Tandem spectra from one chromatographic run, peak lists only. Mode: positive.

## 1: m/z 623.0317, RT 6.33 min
269.920 / 0.06
287.933 / 0.05
289.931 / 0.07
290.914 / 0.06
329.947 / 0.04
331.943 / 0.16
333.939 / 0.05
351.950 / 0.09
353.946 / 0.05
373.956 / 0.04
393.963 / 0.24
395.960 / 0.04
413.969 / 0.15
415.965 / 0.15
455.982 / 0.22
457.979 / 0.06
475.990 / 0.22
477.985 / 0.38
540.004 / 1.00
541.005 / 0.08
558.015 / 0.31
623.032 / 0.84

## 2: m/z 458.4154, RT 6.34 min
339.316 / 1.00
340.320 / 0.30
458.411 / 0.11

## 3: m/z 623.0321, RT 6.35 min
269.922 / 0.05
287.935 / 0.04
289.930 / 0.07
290.915 / 0.04
291.925 / 0.05
329.948 / 0.05
331.943 / 0.13
351.952 / 0.10
353.946 / 0.05
393.964 / 0.22
395.958 / 0.04
413.970 / 0.16
415.967 / 0.13
455.982 / 0.19
457.978 / 0.05
475.990 / 0.25
477.985 / 0.38
540.004 / 1.00
541.008 / 0.09
558.016 / 0.30
623.032 / 0.82

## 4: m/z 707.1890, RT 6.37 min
95.052 / 0.02
123.087 / 0.03
135.091 / 0.03
239.212 / 0.02
311.284 / 0.03
313.255 / 0.02
355.055 / 0.02
537.486 / 0.12
538.496 / 0.06
547.471 / 0.02
561.485 / 0.03
562.489 / 0.12
563.504 / 0.05
705.484 / 0.03
707.187 / 1.00

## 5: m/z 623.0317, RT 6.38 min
125.962 / 0.05
269.923 / 0.05
287.934 / 0.05
289.930 / 0.08
290.913 / 0.06
291.925 / 0.04
311.936 / 0.05
329.946 / 0.05
331.942 / 0.13
333.939 / 0.04
351.950 / 0.10
353.945 / 0.06
373.955 / 0.06
393.963 / 0.24
413.971 / 0.15
415.966 / 0.14
455.982 / 0.22
457.978 / 0.07
475.990 / 0.25
477.986 / 0.41
478.987 / 0.04
540.004 / 1.00
541.008 / 0.11
558.016 / 0.36
623.032 / 0.82

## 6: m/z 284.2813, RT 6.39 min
88.042 / 0.05
116.076 / 0.12
130.093 / 0.06
284.282 / 1.00

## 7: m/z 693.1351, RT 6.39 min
194.982 / 0.09
311.283 / 1.00
312.284 / 0.17
548.476 / 0.05
675.122 / 0.37
676.125 / 0.22
677.122 / 0.15
678.119 / 0.08
690.446 / 0.04
693.136 / 0.63

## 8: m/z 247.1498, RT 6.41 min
107.029 / 0.04
120.052 / 0.14
124.057 / 1.00
125.061 / 0.07
148.060 / 0.17
154.048 / 0.15
165.089 / 0.06
172.085 / 0.05

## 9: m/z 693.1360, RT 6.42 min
194.981 / 0.10
309.264 / 0.05
311.283 / 1.00
312.286 / 0.21
548.476 / 0.06
675.126 / 0.27
676.120 / 0.21
677.123 / 0.18
693.136 / 0.60

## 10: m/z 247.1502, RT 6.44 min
98.026 / 0.06
107.030 / 0.05
120.051 / 0.10
124.057 / 1.00
125.062 / 0.04
148.061 / 0.27
153.042 / 0.05
154.048 / 0.10
165.087 / 0.06

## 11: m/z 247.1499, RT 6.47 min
70.027 / 0.04
83.024 / 0.04
103.020 / 0.06
107.028 / 0.08
120.052 / 0.20
124.057 / 1.00
125.060 / 0.06
148.060 / 0.24
154.048 / 0.10
165.089 / 0.10

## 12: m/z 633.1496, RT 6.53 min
194.981 / 0.06
207.011 / 0.01
223.043 / 0.04
225.027 / 0.03
226.022 / 0.02
227.023 / 0.02
233.109 / 0.01
244.115 / 0.02
282.041 / 0.01
283.038 / 0.01
284.993 / 0.03
285.999 / 0.01
286.994 / 0.02
299.051 / 0.04
301.050 / 0.03
355.060 / 0.05
356.063 / 0.02
357.058 / 0.06
358.057 / 0.02
359.018 / 0.02
361.017 / 0.02
373.092 / 0.02
431.080 / 0.01
630.459 / 0.01
631.390 / 0.01
633.150 / 1.00

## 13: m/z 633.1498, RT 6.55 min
149.015 / 0.01
150.018 / 0.01
194.982 / 0.03
223.045 / 0.04
224.047 / 0.02
225.023 / 0.04
227.020 / 0.01
266.988 / 0.01
267.987 / 0.01
268.980 / 0.01
281.037 / 0.01
282.038 / 0.01
284.997 / 0.02
286.994 / 0.04
299.049 / 0.03
300.050 / 0.03
301.045 / 0.04
343.006 / 0.01
355.060 / 0.03
356.061 / 0.06
357.056 / 0.07
358.058 / 0.03
359.017 / 0.01
361.017 / 0.02
371.092 / 0.01
373.088 / 0.01
630.330 / 0.01
633.150 / 1.00

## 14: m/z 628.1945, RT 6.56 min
73.009 / 0.10
149.020 / 0.05
167.032 / 0.07
207.011 / 0.06
223.045 / 0.39
224.045 / 0.14
225.025 / 0.23
266.984 / 0.15
281.037 / 0.18
284.996 / 0.46
285.994 / 0.06
286.994 / 0.10
297.069 / 0.06
299.048 / 0.42
300.048 / 0.14
303.009 / 0.05
341.008 / 0.07
342.004 / 0.05
355.061 / 1.00
356.061 / 0.35
357.059 / 0.19
359.019 / 0.26
360.021 / 0.12
371.092 / 0.20
372.092 / 0.07
373.075 / 0.04
429.083 / 0.07
625.036 / 0.11

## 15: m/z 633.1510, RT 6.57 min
73.009 / 0.01
194.983 / 0.02
223.045 / 0.05
224.047 / 0.03
225.028 / 0.02
225.042 / 0.02
226.024 / 0.02
227.025 / 0.02
244.109 / 0.01
267.980 / 0.01
268.982 / 0.01
281.039 / 0.01
284.995 / 0.03
285.998 / 0.02
286.995 / 0.03
299.051 / 0.04
300.050 / 0.02
301.046 / 0.03
341.175 / 0.01
355.061 / 0.07
356.061 / 0.03
357.057 / 0.08
358.059 / 0.02
359.019 / 0.01
360.021 / 0.01
361.020 / 0.02
373.085 / 0.01
633.150 / 1.00

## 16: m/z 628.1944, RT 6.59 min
73.008 / 0.10
91.025 / 0.07
149.020 / 0.11
207.012 / 0.06
223.045 / 0.53
224.046 / 0.12
225.026 / 0.23
226.027 / 0.09
266.985 / 0.12
281.037 / 0.18
284.997 / 0.42
285.996 / 0.08
286.994 / 0.08
297.067 / 0.09
299.048 / 0.52
300.046 / 0.11
301.046 / 0.12
303.007 / 0.09
341.008 / 0.06
355.060 / 1.00
356.062 / 0.35
357.056 / 0.17
359.018 / 0.25
360.021 / 0.08
371.092 / 0.15
372.092 / 0.08
429.084 / 0.12
625.036 / 0.14

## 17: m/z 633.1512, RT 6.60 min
149.020 / 0.01
167.031 / 0.02
194.981 / 0.07
207.012 / 0.02
223.045 / 0.05
224.045 / 0.02
225.027 / 0.06
227.026 / 0.02
266.986 / 0.02
281.038 / 0.02
283.032 / 0.02
284.996 / 0.06
285.995 / 0.03
286.993 / 0.07
299.050 / 0.05
300.048 / 0.01
301.048 / 0.04
304.007 / 0.02
343.007 / 0.01
355.060 / 0.05
356.061 / 0.10
357.058 / 0.16
358.059 / 0.02
359.019 / 0.02
360.019 / 0.03
361.019 / 0.04
372.091 / 0.02
633.150 / 1.00

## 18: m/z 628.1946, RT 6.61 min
73.008 / 0.10
149.019 / 0.10
167.029 / 0.06
183.128 / 0.07
207.011 / 0.09
223.046 / 0.77
224.048 / 0.08
225.024 / 0.42
266.983 / 0.22
281.035 / 0.19
284.996 / 0.50
285.997 / 0.08
286.995 / 0.10
297.064 / 0.07
299.049 / 0.45
300.050 / 0.19
301.046 / 0.08
341.005 / 0.08
355.060 / 1.00
356.060 / 0.34
357.059 / 0.14
359.019 / 0.29
360.020 / 0.09
361.018 / 0.06
371.092 / 0.14
373.083 / 0.10
429.083 / 0.15
625.040 / 0.15

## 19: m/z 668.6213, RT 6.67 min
229.136 / 0.05
245.109 / 0.06
283.249 / 1.00
284.253 / 0.13
311.284 / 0.99
312.285 / 0.19
473.273 / 0.15
474.275 / 0.05
495.434 / 0.09
496.443 / 0.06
665.442 / 0.10
668.621 / 0.41

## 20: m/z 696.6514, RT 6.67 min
311.284 / 1.00
312.285 / 0.26
561.490 / 0.04
696.655 / 0.22

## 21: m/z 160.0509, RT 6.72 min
115.023 / 0.41
117.028 / 0.16
118.035 / 0.07
130.037 / 1.00
131.042 / 0.14
132.052 / 0.27
143.047 / 0.31
144.047 / 0.05
160.050 / 0.26

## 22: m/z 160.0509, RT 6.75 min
104.016 / 0.04
115.024 / 0.33
117.027 / 0.12
118.034 / 0.07
120.026 / 0.05
130.036 / 1.00
131.041 / 0.12
132.053 / 0.24
140.025 / 0.05
142.037 / 0.04
143.046 / 0.41
160.050 / 0.43

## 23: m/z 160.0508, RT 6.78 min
102.013 / 0.04
105.038 / 0.05
115.022 / 0.25
117.027 / 0.20
130.036 / 1.00
132.053 / 0.33
142.037 / 0.09
143.045 / 0.27
144.031 / 0.04
158.034 / 0.11
160.050 / 0.36

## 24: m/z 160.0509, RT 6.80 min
103.021 / 0.06
115.023 / 0.38
116.028 / 0.04
117.030 / 0.12
120.025 / 0.07
130.037 / 1.00
131.041 / 0.17
132.052 / 0.32
133.053 / 0.07
142.038 / 0.06
143.046 / 0.47
158.034 / 0.07
160.051 / 0.45

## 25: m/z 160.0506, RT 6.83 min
115.023 / 0.18
117.028 / 0.07
128.022 / 0.05
130.037 / 1.00
131.040 / 0.06
132.053 / 0.31
142.036 / 0.07
143.047 / 0.28
158.032 / 0.04
160.050 / 0.39

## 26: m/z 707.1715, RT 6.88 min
120.936 / 0.03
163.985 / 0.04
194.981 / 0.04
223.045 / 0.05
225.025 / 0.02
225.041 / 0.02
266.984 / 0.02
284.998 / 0.03
299.049 / 0.05
300.049 / 0.03
301.045 / 0.05
341.004 / 0.02
343.005 / 0.03
355.060 / 0.11
356.062 / 0.07
357.059 / 0.12
358.062 / 0.03
359.020 / 0.05
360.019 / 0.03
361.019 / 0.04
362.017 / 0.02
373.089 / 0.03
431.085 / 0.02
537.486 / 0.02
549.492 / 0.03
562.493 / 0.02
571.468 / 0.02
707.170 / 1.00

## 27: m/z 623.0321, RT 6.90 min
269.922 / 0.05
287.933 / 0.05
289.930 / 0.07
290.914 / 0.05
291.925 / 0.04
311.935 / 0.04
329.946 / 0.05
331.943 / 0.12
351.950 / 0.10
353.945 / 0.05
373.957 / 0.05
393.963 / 0.24
395.959 / 0.05
413.970 / 0.17
415.966 / 0.16
455.982 / 0.21
457.978 / 0.08
475.989 / 0.25
477.986 / 0.41
540.004 / 1.00
541.005 / 0.11
558.015 / 0.33
559.017 / 0.04
623.031 / 0.80

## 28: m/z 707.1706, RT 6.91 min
163.985 / 0.04
194.982 / 0.05
223.045 / 0.07
224.045 / 0.03
225.037 / 0.03
226.026 / 0.02
281.036 / 0.03
284.994 / 0.05
286.000 / 0.02
286.995 / 0.02
299.049 / 0.07
300.051 / 0.04
301.049 / 0.04
343.006 / 0.02
355.062 / 0.10
356.060 / 0.08
357.058 / 0.09
358.060 / 0.04
359.020 / 0.03
361.017 / 0.06
372.092 / 0.03
373.088 / 0.02
429.082 / 0.02
431.082 / 0.02
537.484 / 0.04
549.493 / 0.02
563.498 / 0.02
707.170 / 1.00

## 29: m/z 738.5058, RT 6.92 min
120.937 / 0.44
149.103 / 0.06
163.984 / 1.00
164.989 / 0.06
194.982 / 0.50
237.204 / 0.14
413.197 / 0.16
441.239 / 0.14
547.467 / 0.11
548.472 / 0.06
551.502 / 0.07
565.516 / 0.29
566.520 / 0.08
575.504 / 0.57
576.497 / 0.20
577.509 / 0.06
597.485 / 0.92
598.488 / 0.35
599.487 / 0.10
622.020 / 0.07
644.016 / 0.08
695.462 / 0.43
696.469 / 0.22
697.473 / 0.07
735.483 / 0.10
736.482 / 0.06
736.542 / 0.06
738.500 / 0.54

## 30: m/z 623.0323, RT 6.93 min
269.922 / 0.05
287.934 / 0.04
289.930 / 0.07
290.914 / 0.05
291.924 / 0.04
331.942 / 0.12
333.940 / 0.04
351.950 / 0.09
353.945 / 0.04
373.957 / 0.05
393.962 / 0.22
413.971 / 0.15
415.966 / 0.13
455.982 / 0.20
457.979 / 0.08
475.989 / 0.23
477.985 / 0.40
478.982 / 0.04
540.004 / 1.00
541.007 / 0.09
558.015 / 0.33
623.032 / 0.75

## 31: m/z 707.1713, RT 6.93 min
163.984 / 0.03
194.982 / 0.05
223.047 / 0.04
224.045 / 0.03
225.026 / 0.05
268.982 / 0.03
281.038 / 0.02
284.993 / 0.04
285.997 / 0.02
286.994 / 0.03
299.049 / 0.07
300.050 / 0.02
301.047 / 0.04
341.011 / 0.02
343.004 / 0.02
355.061 / 0.09
356.060 / 0.09
357.057 / 0.12
358.061 / 0.04
359.018 / 0.03
360.021 / 0.04
361.019 / 0.05
371.090 / 0.02
431.079 / 0.03
432.082 / 0.03
537.487 / 0.04
562.488 / 0.02
707.170 / 1.00

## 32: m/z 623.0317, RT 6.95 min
269.921 / 0.05
287.935 / 0.05
289.931 / 0.07
290.915 / 0.05
291.926 / 0.04
329.948 / 0.04
331.943 / 0.13
333.939 / 0.05
351.951 / 0.10
353.946 / 0.05
373.955 / 0.04
393.964 / 0.26
395.959 / 0.05
413.971 / 0.18
415.965 / 0.15
455.982 / 0.21
457.979 / 0.07
475.990 / 0.23
477.985 / 0.39
478.984 / 0.04
540.004 / 1.00
541.006 / 0.09
558.015 / 0.30
623.032 / 0.80

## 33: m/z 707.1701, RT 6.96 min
120.938 / 0.05
163.986 / 0.08
194.982 / 0.45
195.984 / 0.06
284.797 / 0.05
299.049 / 0.09
299.249 / 0.05
311.281 / 0.04
355.058 / 0.10
356.066 / 0.07
357.059 / 0.15
359.023 / 0.06
360.015 / 0.05
430.074 / 0.07
495.263 / 0.16
496.258 / 0.05
537.483 / 0.15
549.481 / 0.11
551.324 / 0.10
552.318 / 0.05
562.487 / 0.07
571.478 / 0.12
607.394 / 0.07
663.460 / 0.06
703.471 / 0.04
704.450 / 0.04
705.347 / 0.04
707.171 / 1.00

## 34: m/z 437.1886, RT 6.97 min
107.053 / 0.05
183.124 / 0.06
229.138 / 0.10
249.092 / 0.05
303.106 / 0.06
435.211 / 0.07
437.188 / 1.00

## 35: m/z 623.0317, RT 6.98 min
269.922 / 0.05
289.930 / 0.07
290.914 / 0.04
331.943 / 0.14
333.939 / 0.04
351.951 / 0.09
353.946 / 0.05
393.964 / 0.21
395.959 / 0.05
413.970 / 0.16
415.965 / 0.11
455.983 / 0.21
457.979 / 0.05
475.989 / 0.23
477.985 / 0.35
540.004 / 1.00
541.004 / 0.10
558.015 / 0.28
623.031 / 0.77

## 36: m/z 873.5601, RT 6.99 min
271.216 / 0.01
284.800 / 0.01
323.087 / 0.01
365.098 / 0.01
617.318 / 0.05
619.323 / 0.01
631.327 / 0.03
645.346 / 0.02
646.347 / 0.01
659.356 / 0.01
734.471 / 0.01
760.484 / 0.01
873.558 / 1.00

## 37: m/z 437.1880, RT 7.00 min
84.044 / 0.07
129.078 / 0.05
299.253 / 0.05
435.280 / 0.05
437.186 / 1.00

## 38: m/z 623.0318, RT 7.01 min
269.923 / 0.05
289.930 / 0.08
290.914 / 0.04
331.943 / 0.13
333.939 / 0.05
351.951 / 0.09
353.947 / 0.05
373.956 / 0.04
393.963 / 0.23
395.958 / 0.04
413.970 / 0.15
415.966 / 0.14
455.983 / 0.18
457.980 / 0.06
475.989 / 0.22
477.985 / 0.37
540.004 / 1.00
541.007 / 0.10
558.016 / 0.31
623.031 / 0.77

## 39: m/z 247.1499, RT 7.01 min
107.028 / 0.05
120.050 / 0.14
124.058 / 1.00
125.059 / 0.04
148.060 / 0.27
154.048 / 0.06
165.090 / 0.06

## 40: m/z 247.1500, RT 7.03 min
83.026 / 0.05
107.028 / 0.06
120.051 / 0.11
124.057 / 1.00
125.061 / 0.07
148.061 / 0.24
154.049 / 0.10
165.089 / 0.14

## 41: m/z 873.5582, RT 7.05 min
194.981 / 0.02
509.465 / 0.02
579.527 / 0.02
617.319 / 0.03
618.322 / 0.02
631.339 / 0.03
645.346 / 0.04
703.456 / 0.03
734.464 / 0.02
873.559 / 1.00

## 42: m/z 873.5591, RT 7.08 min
579.540 / 0.06
617.314 / 0.06
631.330 / 0.04
645.336 / 0.05
873.558 / 1.00

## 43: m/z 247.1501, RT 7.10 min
83.025 / 0.04
107.029 / 0.05
120.050 / 0.12
124.057 / 1.00
125.060 / 0.10
148.061 / 0.26
154.048 / 0.08
165.089 / 0.07

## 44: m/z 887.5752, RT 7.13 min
163.984 / 0.02
229.138 / 0.01
383.216 / 0.01
437.191 / 0.01
617.317 / 0.03
627.345 / 0.01
645.349 / 0.06
738.493 / 0.02
887.577 / 1.00

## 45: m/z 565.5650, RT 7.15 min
281.282 / 0.15
282.266 / 0.97
283.266 / 0.23
284.277 / 0.05
299.292 / 0.15
309.315 / 0.13
310.298 / 1.00
311.302 / 0.27
312.313 / 0.05
327.328 / 0.16

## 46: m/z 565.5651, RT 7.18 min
281.281 / 0.14
282.265 / 1.00
283.270 / 0.22
299.291 / 0.21
300.300 / 0.04
309.314 / 0.19
310.299 / 0.86
311.300 / 0.17
327.325 / 0.18
328.329 / 0.05
565.569 / 0.05

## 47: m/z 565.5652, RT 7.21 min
281.279 / 0.17
282.265 / 1.00
283.268 / 0.19
284.276 / 0.05
299.294 / 0.17
300.294 / 0.05
309.314 / 0.16
310.299 / 0.93
311.300 / 0.28
327.323 / 0.19
328.331 / 0.08
565.564 / 0.04

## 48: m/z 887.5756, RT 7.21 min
163.981 / 0.02
631.332 / 0.05
645.347 / 0.03
659.360 / 0.03
685.440 / 0.04
887.577 / 1.00

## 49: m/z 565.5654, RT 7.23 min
281.280 / 0.18
282.265 / 0.98
283.270 / 0.24
299.293 / 0.19
309.315 / 0.15
310.298 / 1.00
311.300 / 0.33
312.311 / 0.04
327.327 / 0.20
565.562 / 0.05

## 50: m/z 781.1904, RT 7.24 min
73.008 / 0.03
105.036 / 0.05
122.067 / 0.05
149.019 / 0.03
223.044 / 0.10
225.025 / 0.04
281.038 / 0.04
284.997 / 0.07
285.997 / 0.05
299.050 / 0.10
300.050 / 0.08
301.046 / 0.05
341.007 / 0.03
355.060 / 0.26
356.062 / 0.18
357.060 / 0.20
358.058 / 0.06
359.020 / 0.10
360.020 / 0.10
361.015 / 0.07
371.092 / 0.05
372.095 / 0.06
373.091 / 0.04
429.081 / 0.05
430.088 / 0.04
431.081 / 0.05
663.455 / 0.03
781.191 / 1.00

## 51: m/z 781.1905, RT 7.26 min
105.036 / 0.04
122.068 / 0.06
149.018 / 0.04
223.044 / 0.09
225.024 / 0.04
225.046 / 0.04
281.038 / 0.05
282.037 / 0.04
284.995 / 0.07
285.999 / 0.03
297.071 / 0.04
299.049 / 0.12
300.051 / 0.08
301.048 / 0.06
355.062 / 0.19
356.061 / 0.19
357.057 / 0.16
358.061 / 0.04
359.016 / 0.08
360.019 / 0.05
361.019 / 0.10
371.092 / 0.03
372.094 / 0.05
373.094 / 0.06
431.079 / 0.06
551.324 / 0.04
663.456 / 0.04
781.191 / 1.00

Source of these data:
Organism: Staphylococcus sp.
Acquired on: impact HD
Medium: TSB
Material: culture extract of skin isolate
Extract: SPE HLB, 100% MeOH elution
Setting: human skin isolate
Data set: Human Skin Microbiome Isolates
Keywords: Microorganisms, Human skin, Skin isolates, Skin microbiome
